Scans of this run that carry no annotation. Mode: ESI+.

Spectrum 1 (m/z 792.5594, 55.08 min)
strong (>30%): 184.0732 607.5567 651.5334
medium (5-30%): 95.0852 265.2520 606.5544
weak (<5%): 121.1010 135.1169 262.2531 605.5493

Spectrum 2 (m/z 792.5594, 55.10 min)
strong (>30%): 607.7052 651.6517
medium (5-30%): 605.6761 606.7369
weak (<5%): 184.0449 609.6005 612.7829 733.6154 734.6725

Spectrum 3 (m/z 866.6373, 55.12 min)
strong (>30%): 681.7037 781.7267 808.7379
medium (5-30%): 683.5680 725.7820 807.6743 848.8245
weak (<5%): 684.5641 735.8441 806.7872

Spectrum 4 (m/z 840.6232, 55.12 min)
strong (>30%): 184.0733 655.5652
medium (5-30%): 341.3047 657.3851
weak (<5%): 95.0854 105.0697 109.1014 133.1015 203.1803 389.3071

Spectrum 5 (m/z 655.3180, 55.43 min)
strong (>30%): 340.1073 637.7274 638.4843
medium (5-30%): 263.3177 341.3809 371.4577 597.6776 599.6877 636.7943
weak (<5%): 581.4985

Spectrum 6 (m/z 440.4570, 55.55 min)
strong (>30%): 422.4799 423.4749
medium (5-30%): 184.1438 314.3270 384.3383 405.3274 412.4444 417.8023
weak (<5%): 231.2447 407.4656

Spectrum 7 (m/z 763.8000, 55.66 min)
strong (>30%): 184.0733 382.4040
medium (5-30%): 185.0769 186.0777
weak (<5%): 124.9993 187.0810 387.2836 578.5219 622.4813 665.4557

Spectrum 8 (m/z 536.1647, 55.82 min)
strong (>30%): 149.0450 281.0513 299.0620 415.0371
medium (5-30%): 221.0845 223.0638 326.9662 341.0179 344.9768 359.0288

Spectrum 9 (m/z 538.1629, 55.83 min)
strong (>30%): 149.0448 281.0512 282.0516 283.0483 299.0617 300.0621 301.0591 346.9740 417.0350
medium (5-30%): 151.0416

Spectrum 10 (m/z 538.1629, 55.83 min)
strong (>30%): 505.2073 521.1923
medium (5-30%): 281.1103 283.0679
weak (<5%): 282.0844 299.0790 300.0838 301.0649 504.2609 519.9176

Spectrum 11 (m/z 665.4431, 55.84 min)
strong (>30%): 609.5419 630.7523 647.5781 648.7524
medium (5-30%): 184.1398 371.1247 602.8553 607.7839 608.7195 633.5782

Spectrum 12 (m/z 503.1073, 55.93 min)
strong (>30%): 149.0448 281.0511 299.0618 344.9765 415.0367
medium (5-30%): 147.0656 221.0844 326.9660 341.0178 359.0286

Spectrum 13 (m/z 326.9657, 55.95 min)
strong (>30%): 251.0362 309.3666
medium (5-30%): 99.1128 109.0799 175.0504 266.1342 267.0968 281.1027 308.3337 312.2264

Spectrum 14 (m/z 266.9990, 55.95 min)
strong (>30%): 224.9789
medium (5-30%): 223.9784 248.9775
weak (<5%): 98.9163 114.0006

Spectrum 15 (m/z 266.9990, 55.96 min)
strong (>30%): 231.2477 249.2876
medium (5-30%): 113.0014 129.0159 169.2207 182.1958 207.1818 211.2221 213.0800 259.0343

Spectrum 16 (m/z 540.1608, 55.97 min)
strong (>30%): 149.0450 151.0417 283.0486 284.0491 285.0456 301.0593 302.0593 303.0568 417.0346 419.0328

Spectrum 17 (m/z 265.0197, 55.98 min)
strong (>30%): 206.1461 247.2313
medium (5-30%): 133.1078 169.0125 195.1654 209.1251 221.2441 229.9014 237.1346 248.1878

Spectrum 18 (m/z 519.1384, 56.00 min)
strong (>30%): 149.0448 281.0512 299.0619 344.9771
medium (5-30%): 147.0659 167.0554 221.0844 326.9659 341.0170 415.0370

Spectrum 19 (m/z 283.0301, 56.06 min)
strong (>30%): 247.2565 265.3072
medium (5-30%): 124.9671 133.1628 171.1270 177.1033 237.2066 266.3334 268.1044 269.0100

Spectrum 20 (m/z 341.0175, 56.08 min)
strong (>30%): 323.3596 324.9929 326.0594
medium (5-30%): 99.1049 109.0048 123.0803 157.0562 282.2567 322.3937 327.0268

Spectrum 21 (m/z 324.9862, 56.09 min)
strong (>30%): 324.9867
weak (<5%): 222.9776 223.9790 264.9875 265.9885 309.9619

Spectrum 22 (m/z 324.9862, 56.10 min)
strong (>30%): 265.0021 307.3233
medium (5-30%): 205.1904 213.2508 225.1620 239.1883 266.1810 267.2641 268.2083 306.3115

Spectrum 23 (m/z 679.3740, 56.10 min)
strong (>30%): 184.0734 455.1980 511.2604 567.3227
medium (5-30%): 95.0851 185.0770 322.0127 399.1364 623.3846
weak (<5%): 109.1013

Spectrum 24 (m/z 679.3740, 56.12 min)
strong (>30%): 623.5033
medium (5-30%): 323.3709 567.3967 661.6750 662.5045
weak (<5%): 184.1566 322.0944 511.4218 621.7269 660.8006

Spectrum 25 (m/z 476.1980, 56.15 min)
strong (>30%): 149.0448 221.0844 225.0430 239.0951 281.0512 295.1030 299.0617
medium (5-30%): 167.0554 207.0325 369.1215

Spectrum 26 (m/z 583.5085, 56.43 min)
strong (>30%): 471.3019 527.3644
medium (5-30%): 95.0853 279.2681 415.2395 583.5162
weak (<5%): 121.1012 135.1167 282.2794 283.2827

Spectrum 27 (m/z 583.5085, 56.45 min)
strong (>30%): 527.4451
medium (5-30%): 279.2591 471.4627 565.5939
weak (<5%): 269.2332 277.2754 285.2134 327.3614 491.5422 566.6682

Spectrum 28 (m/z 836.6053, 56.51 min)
strong (>30%): 184.0047
medium (5-30%): 184.9746 185.9908 651.6658
weak (<5%): 262.1223 749.6428 754.7042 776.7864 777.8312 818.7915

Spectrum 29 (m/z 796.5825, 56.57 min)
strong (>30%): 183.9805 736.5901
medium (5-30%): 612.6170 655.6865 737.5861 753.5469
weak (<5%): 613.6807 615.8198 673.6024 735.6061

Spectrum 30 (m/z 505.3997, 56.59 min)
strong (>30%): 487.4805
medium (5-30%): 265.1930 266.2445 281.0159 283.0373 417.1448 447.4077 449.3842 488.5246 497.0357

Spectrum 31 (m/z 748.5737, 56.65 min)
strong (>30%): 184.0340
medium (5-30%): 185.0075 186.0247 364.3286 385.3638 624.6501 704.6174 705.6192 730.6917
weak (<5%): 623.7682

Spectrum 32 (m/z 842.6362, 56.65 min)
strong (>30%): 184.0734
medium (5-30%): 657.5780 659.4982
weak (<5%): 125.0005 146.9816 185.0771 238.8214 373.4217 484.3714 656.5606

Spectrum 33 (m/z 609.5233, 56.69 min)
strong (>30%): 279.2589 305.2642 355.0833 591.6633
medium (5-30%): 269.2235 285.2418 517.6291 551.7242 553.5189 592.6041

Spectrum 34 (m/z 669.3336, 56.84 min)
strong (>30%): 295.2845 340.0283 652.2458
medium (5-30%): 277.2497 650.8500
weak (<5%): 181.1225 294.0204 312.2581 649.9410 652.8741

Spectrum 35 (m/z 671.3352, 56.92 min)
strong (>30%): 295.2581 654.3000
medium (5-30%): 296.3499 297.3217 340.0757 342.0482 653.2861
weak (<5%): 279.3159 341.1159 652.2195

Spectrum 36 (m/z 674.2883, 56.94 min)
strong (>30%): 364.2964 656.6973 657.6017
medium (5-30%): 297.3382 298.3730 311.1943 336.3336 436.2141 611.6242 655.8828

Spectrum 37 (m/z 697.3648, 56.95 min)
strong (>30%): 599.6390
medium (5-30%): 311.3714 323.3710 572.6389 573.6967 577.6453 678.7977 679.7856 680.6348
weak (<5%): 641.6835

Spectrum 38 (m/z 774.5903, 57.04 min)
strong (>30%): 184.0150
medium (5-30%): 184.9867 186.0078 390.3431 650.6089 730.5964 731.6183
weak (<5%): 385.3950 633.6681 649.6542

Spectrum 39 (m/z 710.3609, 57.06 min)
strong (>30%): 585.6074 586.6885 692.8137
medium (5-30%): 385.4698 564.6887 652.7474 653.7170 654.7239 665.6396 691.7880

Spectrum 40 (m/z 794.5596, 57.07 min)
strong (>30%): 184.0733
medium (5-30%): 146.9817 185.0769 264.2685 589.5192 611.5004 653.5475
weak (<5%): 95.0853 124.9997 186.0776

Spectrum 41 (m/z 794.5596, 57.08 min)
strong (>30%): 653.6391 735.5504
medium (5-30%): 184.0142 264.2669 611.5989 614.7292 652.6962
weak (<5%): 184.9935 632.7381 651.6937

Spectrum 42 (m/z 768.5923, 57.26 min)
strong (>30%): 184.0014 627.6083
medium (5-30%): 709.5081
weak (<5%): 184.9760 482.3965 585.5634 626.7147 724.5854 725.5797

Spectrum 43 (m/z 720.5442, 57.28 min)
strong (>30%): 184.0200 579.6216
medium (5-30%): 185.0185 577.6555 578.7053

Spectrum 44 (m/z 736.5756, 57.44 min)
strong (>30%): 184.0733
medium (5-30%): 185.0768 186.0776
weak (<5%): 124.9998 736.5764

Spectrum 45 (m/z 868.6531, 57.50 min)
strong (>30%): 184.0733 685.4166
medium (5-30%): 146.9817 683.5983
weak (<5%): 124.9986 150.1402 303.9503 520.2391 787.1436 836.8809

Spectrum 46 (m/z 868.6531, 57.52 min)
strong (>30%): 683.6572 810.6830
medium (5-30%): 183.9948 490.4296 685.4739 686.5168 783.7272 808.6706 809.6071 850.8503

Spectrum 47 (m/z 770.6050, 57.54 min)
strong (>30%): 184.0526 629.6675
medium (5-30%): 185.0329 186.0353 627.6729 628.7169 711.7032
weak (<5%): 342.4069 671.7921 710.5079

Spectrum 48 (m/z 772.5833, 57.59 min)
strong (>30%): 184.0157
medium (5-30%): 629.6620 630.6839 631.6525 729.6055
weak (<5%): 184.8495 628.6519 713.5495

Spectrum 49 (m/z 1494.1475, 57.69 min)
strong (>30%): 734.6735 735.6716 760.7032 761.6833
medium (5-30%): 748.6800 749.6912 774.7211 775.7155 943.7252 1436.1644

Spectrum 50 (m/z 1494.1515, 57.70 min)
strong (>30%): 734.6756 760.7188
medium (5-30%): 748.7055 774.7508 917.7703 943.7640 1435.2261
weak (<5%): 761.6190 819.8568 845.9014

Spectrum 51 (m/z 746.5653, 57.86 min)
strong (>30%): 184.0223 605.6334
medium (5-30%): 603.6608 604.6796
weak (<5%): 185.0016 577.6213

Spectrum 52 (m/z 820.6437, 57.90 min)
strong (>30%): 184.0191 679.6990 761.6364
medium (5-30%): 637.7047 762.8085
weak (<5%): 184.9851 635.7243 651.7095 782.8037 802.9140

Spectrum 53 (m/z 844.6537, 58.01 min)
strong (>30%): 184.0468 659.7521 703.7751 785.6943 786.6949
medium (5-30%): 185.0410 588.5261 661.6622 784.7744 826.8471

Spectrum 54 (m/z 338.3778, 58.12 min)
strong (>30%): 321.3957
medium (5-30%): 135.1473 179.2181 320.3674
weak (<5%): 97.0974 149.1372 165.1907 181.2005 210.2611 278.2690

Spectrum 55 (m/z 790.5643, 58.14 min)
strong (>30%): 184.0394 605.6825 649.6750 731.6572 747.6223
medium (5-30%): 185.0348 186.0263 667.6971
weak (<5%): 187.0104 650.6506

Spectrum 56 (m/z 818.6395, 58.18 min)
strong (>30%): 184.0296 633.7043 759.7039 760.7296
medium (5-30%): 504.5198 505.4963 677.1908 677.8246 758.6788 775.6815

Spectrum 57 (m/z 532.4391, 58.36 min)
strong (>30%): 515.5949
medium (5-30%): 514.4885
weak (<5%): 149.0871 263.1042 292.2852 346.4220 472.5220 474.5292 486.7198 490.7651

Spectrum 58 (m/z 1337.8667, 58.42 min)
strong (>30%): 786.6946 971.8552 972.6843 1133.9243 1319.8630
medium (5-30%): 630.6494 970.7374 1117.5981 1133.0927 1135.0786

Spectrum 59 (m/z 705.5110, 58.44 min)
strong (>30%): 183.9933
medium (5-30%): 184.9748 564.6310 647.6385 649.4467 686.6950 687.7749
weak (<5%): 365.3552 593.5898 688.8137

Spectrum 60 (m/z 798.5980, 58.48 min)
strong (>30%): 184.0266 739.6240 755.6442
medium (5-30%): 414.4021 657.6018 675.6758
weak (<5%): 487.3777 505.2524 738.7176 756.5400

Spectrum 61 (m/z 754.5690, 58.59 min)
strong (>30%): 364.2769 365.2939 366.2816 390.3347 391.3221 613.5767 736.6722
medium (5-30%): 389.3525 695.5500 711.5536

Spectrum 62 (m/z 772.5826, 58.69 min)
strong (>30%): 184.0158 631.6757
medium (5-30%): 629.7042 630.7086
weak (<5%): 632.2779 712.6476 713.5860 729.6483 754.8606

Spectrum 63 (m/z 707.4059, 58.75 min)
strong (>30%): 184.0469 322.0448 351.3870 690.4967
medium (5-30%): 185.0658 333.3655 688.5776 689.8680
weak (<5%): 566.6720 691.1270

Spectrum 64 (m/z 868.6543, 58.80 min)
strong (>30%): 184.0733 685.4141
medium (5-30%): 146.9820 208.0001 504.3436 578.5329 600.5022 683.5994 724.4921 783.5655

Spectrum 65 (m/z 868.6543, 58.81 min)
strong (>30%): 683.6783 783.7211 809.6183 810.7495
medium (5-30%): 504.4462 685.5842 727.6197 808.7518 822.5781 850.7152

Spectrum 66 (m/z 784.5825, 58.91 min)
strong (>30%): 183.9998 724.6163 725.5710
medium (5-30%): 600.5968 601.6096 723.7571
weak (<5%): 599.6114 643.6749

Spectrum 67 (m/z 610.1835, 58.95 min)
strong (>30%): 355.0700
medium (5-30%): 149.0449 221.0844 239.0950 266.9991 281.0512 285.0097 299.0618 400.9849 415.0368

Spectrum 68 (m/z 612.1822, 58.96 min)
strong (>30%): 221.0842 355.0700 356.0703 357.0673
medium (5-30%): 149.0448 281.0508 285.0095 287.0064 299.0618 402.9820

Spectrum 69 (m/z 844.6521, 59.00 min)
strong (>30%): 659.7479 785.7230 786.8425
medium (5-30%): 184.0924 721.7496 784.8087
weak (<5%): 703.7689 769.9399 826.7441 827.7844

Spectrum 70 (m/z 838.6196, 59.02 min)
strong (>30%): 184.0091 653.6470
medium (5-30%): 184.9854 186.0034 715.5129 779.8170 791.8098
weak (<5%): 262.0847 391.2484 756.7867

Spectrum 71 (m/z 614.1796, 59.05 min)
strong (>30%): 357.0676 358.0676 359.0652
medium (5-30%): 149.0447 221.0842 223.0810 283.0486 287.0064 355.0701 356.0706

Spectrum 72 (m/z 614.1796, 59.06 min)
strong (>30%): 356.1388 357.0844 358.0942 359.0736
medium (5-30%): 355.0951 581.1378 597.1984
weak (<5%): 223.0399 283.0304 373.1198

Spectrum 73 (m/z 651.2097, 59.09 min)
strong (>30%): 632.8204 633.7102
medium (5-30%): 255.2466 573.5485 593.4146 594.5398 595.6584 599.0405 634.5406 640.1230

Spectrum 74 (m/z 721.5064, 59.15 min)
strong (>30%): 184.0408 580.6273
medium (5-30%): 210.1082 369.4424 597.6282 606.6423 643.7559 650.5919 663.8234 703.3564

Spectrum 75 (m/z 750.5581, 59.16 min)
strong (>30%): 164.0083 184.0734 707.4977
medium (5-30%): 120.9660 146.9817 185.0774 186.0774 587.5391 609.5200 626.5220

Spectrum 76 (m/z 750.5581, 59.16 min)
strong (>30%): 184.0107 625.6519 626.6458 707.5704
medium (5-30%): 364.3544 387.3817 390.3412 392.4221 609.6453 663.6372

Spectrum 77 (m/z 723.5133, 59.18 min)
strong (>30%): 146.9818 577.5187 599.5002
weak (<5%): 113.0248 186.8635 218.8795 350.0707 421.5192 618.1754 649.4737

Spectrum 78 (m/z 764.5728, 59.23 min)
strong (>30%): 184.0308 185.0268 186.0329 378.2936 584.6842
medium (5-30%): 387.3362 579.6381 602.6690 665.5868 746.7718

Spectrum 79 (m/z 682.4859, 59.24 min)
strong (>30%): 584.7108 664.7421 665.6638
medium (5-30%): 237.1691 311.3569 411.4384 442.5213 479.1835 558.6565 628.7755

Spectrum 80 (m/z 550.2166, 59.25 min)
strong (>30%): 221.0845 264.2687 265.2720
medium (5-30%): 149.0450 225.0431 239.0952 282.2794 283.2827 295.1032 369.1217

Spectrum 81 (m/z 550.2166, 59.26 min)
strong (>30%): 221.0368 369.1292 531.6008 533.1090
medium (5-30%): 238.9509 264.2534 265.2413 295.0668 443.1121 519.5588

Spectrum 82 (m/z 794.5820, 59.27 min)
strong (>30%): 184.0608 653.6500
medium (5-30%): 663.5498
weak (<5%): 734.6480 735.7233

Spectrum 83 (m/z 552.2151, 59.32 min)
strong (>30%): 495.2655 496.2688
medium (5-30%): 439.2028 440.2063
weak (<5%): 383.1413 384.1433

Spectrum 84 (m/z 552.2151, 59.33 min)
strong (>30%): 495.3495 496.3133
medium (5-30%): 535.1476
weak (<5%): 221.0637 223.0503 297.1241 371.1579 439.2813 445.2085

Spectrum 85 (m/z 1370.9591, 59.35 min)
strong (>30%): 786.8904 787.7667
medium (5-30%): 626.7621 724.5425 796.9607 834.7203 1239.3037 1341.2059 1352.4751 1353.3929

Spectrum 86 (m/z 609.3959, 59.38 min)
strong (>30%): 496.2696 497.2718 553.3351
medium (5-30%): 440.2064 441.2101 495.2579 552.3362 609.3981
weak (<5%): 435.3287 594.6641

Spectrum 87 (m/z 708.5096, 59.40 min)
strong (>30%): 496.2690 552.3322 608.3949
medium (5-30%): 495.2656 551.3286 607.3901 664.4564
weak (<5%): 184.0736 439.1991 440.2086

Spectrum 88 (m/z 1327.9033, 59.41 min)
strong (>30%): 608.4712 663.4980 664.5477 665.5497
medium (5-30%): 495.4288 496.3210 551.3672 552.3737 607.4897 609.4895

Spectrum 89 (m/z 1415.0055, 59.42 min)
strong (>30%): 752.6536 900.9369 1397.2913
medium (5-30%): 762.8371 780.5286 1046.1302

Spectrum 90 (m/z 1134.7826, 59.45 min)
strong (>30%): 630.7404 1116.9373
medium (5-30%): 648.7459 792.8397 954.8608 972.8534
weak (<5%): 264.3301 612.7158 810.6815 971.9510

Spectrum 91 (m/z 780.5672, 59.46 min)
strong (>30%): 184.0733 387.2892 388.2923 389.2962
medium (5-30%): 118.1225 390.3079 392.2924 393.2952 597.4830 639.5714

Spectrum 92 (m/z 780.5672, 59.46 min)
strong (>30%): 388.3196 389.3354 392.3339 393.3184 394.3234 639.6400 762.6620
medium (5-30%): 387.3451 638.6874 721.5025

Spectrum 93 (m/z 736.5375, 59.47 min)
strong (>30%): 184.0733
medium (5-30%): 185.0768 186.0778 294.3154 295.3186
weak (<5%): 124.9996 296.3206 495.2642 551.3295 607.3934

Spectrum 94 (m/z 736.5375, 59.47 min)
strong (>30%): 184.0123 663.5808
medium (5-30%): 185.0232 186.0975
weak (<5%): 496.5662 551.5967 607.5541 718.7667 719.7791

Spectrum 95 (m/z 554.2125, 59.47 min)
strong (>30%): 149.0447 151.0415 221.0839 222.0849 223.0808 227.0394 441.2095 442.2122 497.2716 498.2752

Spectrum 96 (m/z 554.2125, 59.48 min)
strong (>30%): 497.3694 498.3703 537.1561
medium (5-30%): 221.0289 223.0752 297.1021 371.1479 373.1619 447.2758 496.3676

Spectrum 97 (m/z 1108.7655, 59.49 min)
strong (>30%): 604.6819 1090.8453
medium (5-30%): 622.6837 766.7255 928.7817 946.7109
weak (<5%): 586.6782 784.6713 1091.5468

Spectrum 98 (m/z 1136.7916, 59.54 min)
strong (>30%): 632.7216 1118.8408
medium (5-30%): 630.9415 631.8079 649.7452 650.6577 793.8602 794.8344 956.8544 974.6789

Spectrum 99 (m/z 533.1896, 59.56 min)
strong (>30%): 515.5599
medium (5-30%): 221.1269 445.5042 459.7135 473.4645 475.4955 497.6038 514.6067 516.5663 524.9364

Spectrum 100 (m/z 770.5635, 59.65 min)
strong (>30%): 184.0735
medium (5-30%): 341.3052 629.5504
weak (<5%): 95.0853 109.1012 124.9998 146.9819 185.0770 205.1954 332.2953

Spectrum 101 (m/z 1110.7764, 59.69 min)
strong (>30%): 1092.8060
medium (5-30%): 604.6978 605.7451 606.7902 623.7332 768.6395 930.8755 948.9075
weak (<5%): 929.7389 1093.6021

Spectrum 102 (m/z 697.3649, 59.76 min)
strong (>30%): 323.3654 680.3617
medium (5-30%): 305.3470 340.0911 679.2276
weak (<5%): 677.2224 678.1698

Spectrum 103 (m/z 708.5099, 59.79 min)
strong (>30%): 495.2654 551.3284 607.3905
medium (5-30%): 184.0734 663.4531
weak (<5%): 185.0770 439.2027

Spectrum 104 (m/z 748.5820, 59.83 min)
strong (>30%): 184.0252 607.6614
medium (5-30%): 605.6815 606.7147
weak (<5%): 185.0851 364.3440 385.3244 730.7948

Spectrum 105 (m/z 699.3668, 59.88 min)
strong (>30%): 323.3544 324.3599 325.3828 681.8217 682.4695
medium (5-30%): 340.0823 341.1628 342.1160
weak (<5%): 679.8902 680.7379

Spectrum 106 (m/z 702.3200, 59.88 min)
strong (>30%): 339.2889
medium (5-30%): 266.2848 311.2577 313.2737 364.2609 702.3217
weak (<5%): 97.1007 121.1010 135.1169 265.2514

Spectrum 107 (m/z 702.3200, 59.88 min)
strong (>30%): 364.3081
medium (5-30%): 339.3455 390.3973 392.3395 684.6665
weak (<5%): 311.3089 313.3645 642.9211 645.6304 685.5787

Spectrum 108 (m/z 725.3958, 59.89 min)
strong (>30%): 600.5978 627.6212 666.6926 681.5840
medium (5-30%): 364.3383 365.2937 601.6921 605.6761 682.5698 707.7787

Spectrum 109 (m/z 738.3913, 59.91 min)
strong (>30%): 361.3110 378.2836 614.6010 695.5177 720.6711
medium (5-30%): 184.0539 186.1435 597.6333 663.6367 679.5335

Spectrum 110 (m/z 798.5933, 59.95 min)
strong (>30%): 657.7153
medium (5-30%): 184.0297 655.7407 656.7294 738.6771 739.6302
weak (<5%): 613.6464 614.6473 755.7186

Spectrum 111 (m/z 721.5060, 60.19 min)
strong (>30%): 184.0732 371.0465
medium (5-30%): 185.0767 580.5384
weak (<5%): 95.0852 97.1010 109.1016 111.1167 124.9994 186.0772

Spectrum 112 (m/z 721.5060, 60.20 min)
strong (>30%): 371.0634 580.6086
medium (5-30%): 183.9931
weak (<5%): 184.9435 185.9540 339.9626 579.6284 606.6854 703.2570 704.8015

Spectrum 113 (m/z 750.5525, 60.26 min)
strong (>30%): 184.0015 607.6616 609.6521 626.6245
medium (5-30%): 185.0086 364.3170 390.3719 608.6666 707.6611 732.5659

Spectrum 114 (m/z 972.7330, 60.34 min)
strong (>30%): 184.0731 790.5369
medium (5-30%): 91.9622 108.9554 184.0089 218.1367 268.3275 566.8791 589.5896 690.6128

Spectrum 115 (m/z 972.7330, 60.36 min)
strong (>30%): 630.7551 954.8086
medium (5-30%): 648.7244
weak (<5%): 605.6936 790.7979 792.8928 810.8284 860.8860 912.8583 913.7294

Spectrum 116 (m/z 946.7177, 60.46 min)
strong (>30%): 184.0732 264.2685
medium (5-30%): 252.2667 282.2793 604.6049
weak (<5%): 132.0467 263.1197 284.3289 543.7878 834.4939

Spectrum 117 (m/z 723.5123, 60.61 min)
strong (>30%): 146.9817 184.0733 577.5181 599.4977
medium (5-30%): 95.0849 185.0768 186.0777 566.3437 598.5525
weak (<5%): 622.4109

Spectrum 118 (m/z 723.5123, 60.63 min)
strong (>30%): 599.6344
medium (5-30%): 184.0146 577.7116 598.7352 664.6704 678.7018 705.8942
weak (<5%): 665.8284 704.9485 706.6515

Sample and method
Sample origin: Homo sapiens
Mass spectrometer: LTQ Orbitrap Velos
Sample: material: primary lung fibroblasts; method: lipidomics LC-MS/MS, positive mode, HSS T3, LTQ Orbitrap Velos; time: 0 h; treatment: icMERS-CoV infection
Dataset: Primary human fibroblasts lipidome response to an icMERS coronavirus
